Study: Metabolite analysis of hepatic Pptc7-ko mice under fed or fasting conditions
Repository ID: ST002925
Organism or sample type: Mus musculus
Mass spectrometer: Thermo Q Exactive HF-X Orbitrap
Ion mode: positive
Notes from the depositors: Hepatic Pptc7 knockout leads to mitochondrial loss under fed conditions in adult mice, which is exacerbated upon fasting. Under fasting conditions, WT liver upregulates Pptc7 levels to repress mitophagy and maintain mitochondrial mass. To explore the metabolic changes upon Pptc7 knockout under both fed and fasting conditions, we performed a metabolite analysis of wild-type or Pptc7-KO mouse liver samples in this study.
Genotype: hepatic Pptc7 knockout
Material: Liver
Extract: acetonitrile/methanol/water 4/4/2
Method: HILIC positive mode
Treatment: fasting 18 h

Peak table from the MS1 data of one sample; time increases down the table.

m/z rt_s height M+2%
101.0713 1381 4.0e6 -
98.0718 1382 9.6e7 -
83.0609 1382 2.4e7 -
99.0557 1382 1.8e7 -
113.0712 1382 1.8e7 -
140.0818 1382 7.6e6 -
125.0711 1382 4.3e6 -
95.0609 1382 4.3e6 3
122.0715 1382 3.5e6 -
176.1056 1383 3.7e7 -
179.0926 1383 1.1e7 -
202.1086 1383 6.4e6 -
112.0634 1383 5.0e6 -
153.0896 1383 4.4e6 -
96.0687 1385 3.1e6 -
81.0453 1386 6.3e7 -
84.0562 1387 3.5e6 -
167.0926 1389 1.4e7 -
111.0793 1389 5.1e6 -
107.0607 1389 1.3e7 -
124.0508 1389 3.3e6 -
67.0297 1392 4.2e6 -
166.1086 1393 6.5e6 -
124.0871 1393 3.4e8 -
163.0977 1396 1.3e7 -
149.0946 1396 4.7e6 21
98.0479 1396 3.4e6 -
124.0871 1396 4.6e8 -
83.0609 1396 3.9e6 -
98.0479 1399 3.5e6 4
99.0795 1399 3.2e6 -
125.0841 1399 5.4e6 -
139.0739 1401 9.5e6 -
135.0791 1402 2.9e7 -
67.0297 1402 5.5e6 -
84.0449 1402 3.9e6 -
83.0609 1403 5.1e6 -
125.0842 1404 4.3e6 -
84.0449 1405 3.7e6 -
67.0297 1406 5.3e6 -
140.0579 1406 4.4e6 -
67.0297 1408 4.6e6 -
125.0841 1416 3.1e6 -
67.0297 1417 4.2e6 -
67.0297 1423 3.6e6 -
67.0297 1434 4.5e6 -
67.0297 1447 5.1e6 -
99.0557 1454 3.3e6 -
67.0297 1462 3.6e6 -
67.0297 1471 4.0e6 -
67.0297 1482 4.7e6 -
140.0580 1482 3.1e6 -
67.0297 1491 3.7e6 -
